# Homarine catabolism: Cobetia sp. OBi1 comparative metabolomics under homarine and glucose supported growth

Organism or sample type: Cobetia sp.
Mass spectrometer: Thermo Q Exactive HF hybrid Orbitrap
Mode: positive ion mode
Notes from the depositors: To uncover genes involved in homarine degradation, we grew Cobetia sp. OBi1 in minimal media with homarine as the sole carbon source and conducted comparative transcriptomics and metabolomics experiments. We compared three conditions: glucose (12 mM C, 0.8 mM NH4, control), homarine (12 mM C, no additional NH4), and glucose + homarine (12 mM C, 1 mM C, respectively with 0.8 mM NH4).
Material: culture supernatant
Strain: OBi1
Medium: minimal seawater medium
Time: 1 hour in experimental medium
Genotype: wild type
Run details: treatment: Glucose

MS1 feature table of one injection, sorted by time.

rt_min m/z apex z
3.26 73.085 2.2e4 -
3.26 167.107 2.2e4 -
3.26 157.098 2.0e4 -
3.26 121.077 1.9e4 -
3.26 428.276 1.9e4 -
3.26 184.134 1.8e4 -
3.26 294.952 1.8e4 -
3.28 171.056 1.1e5 -
3.28 122.061 4.8e4 -
3.28 279.160 3.2e4 -
3.28 282.031 2.8e4 -
3.28 207.125 2.6e4 -
3.28 139.076 2.6e4 -
3.28 339.088 2.6e4 -
3.28 240.077 2.5e4 -
3.28 174.149 2.0e4 -
3.28 241.004 1.9e4 -
3.29 148.051 1.4e5 -
3.29 132.003 7.0e4 -
3.29 279.020 3.1e4 -
3.29 100.040 3.0e4 -
3.29 177.114 2.9e4 -
3.29 209.154 2.7e4 -
3.29 182.118 2.5e4 -
3.29 180.102 2.3e4 -
3.31 153.066 5.0e4 -
3.31 221.941 3.0e4 -
3.31 407.050 2.8e4 -
3.31 243.171 2.8e4 -
3.31 149.071 2.6e4 -
3.31 151.051 2.4e4 -
3.31 203.140 2.0e4 -
3.31 123.085 1.7e4 -
3.32 116.071 9.4e4 -
3.32 431.385 2.1e4 -
3.34 164.067 2.4e4 -
3.37 420.215 2.3e4 -
3.37 133.134 2.2e4 -
3.38 186.067 8.8e4 -
3.38 217.119 2.9e4 -
3.38 273.127 2.6e4 -
3.38 198.149 2.4e4 -
3.38 227.420 2.2e4 -
3.40 134.082 3.1e4 -
3.40 112.040 3.0e4 -
3.40 515.162 2.5e4 -
3.40 108.045 2.4e4 -
3.40 162.103 2.2e4 -
3.40 384.359 2.1e4 -
3.40 300.202 1.9e4 -
3.41 332.186 2.5e4 -
3.41 288.944 2.4e4 -
3.41 151.116 2.3e4 -
3.41 172.040 1.7e4 -
3.43 60.058 6.8e4 -
3.43 111.081 1.8e4 -
3.44 136.051 3.2e4 -
3.44 240.066 2.4e4 -
3.44 204.066 1.9e4 -
3.44 127.123 1.8e4 -
3.44 428.207 1.7e4 -
3.46 449.338 5.3e4 -
3.46 177.066 3.6e4 -
3.46 102.056 2.9e4 -
3.46 208.170 2.7e4 -
3.46 709.516 2.6e4 -
3.46 365.317 2.3e4 -
3.46 154.087 2.2e4 -
3.46 128.954 2.1e4 -
3.48 134.060 6.2e4 -
3.48 294.207 2.4e4 -
3.48 272.259 1.9e4 -
3.49 369.135 8.7e4 -
3.49 233.056 7.3e4 -
3.49 128.082 3.4e4 -
3.49 208.101 3.1e4 -
3.49 120.081 2.3e4 -
3.51 96.056 8.9e4 -
3.51 126.055 6.3e4 -
3.51 135.056 6.0e4 -
3.51 141.066 3.7e4 -
3.51 85.052 3.6e4 -
3.51 97.052 3.0e4 -
3.51 137.057 2.9e4 -
3.51 106.066 2.9e4 -
3.51 134.097 2.8e4 -
3.51 144.081 2.8e4 -
3.51 113.046 2.8e4 -
3.51 154.123 1.9e4 -
3.51 167.107 1.8e4 -
3.54 464.375 5.3e4 -
3.54 168.066 5.0e4 -
3.54 397.167 5.0e4 -
3.54 216.096 3.8e4 -
3.54 126.103 3.3e4 -
3.54 134.072 3.2e4 -
3.54 215.082 3.0e4 -
3.54 182.082 2.9e4 -
3.54 84.082 2.8e4 -
3.54 127.062 2.3e4 -
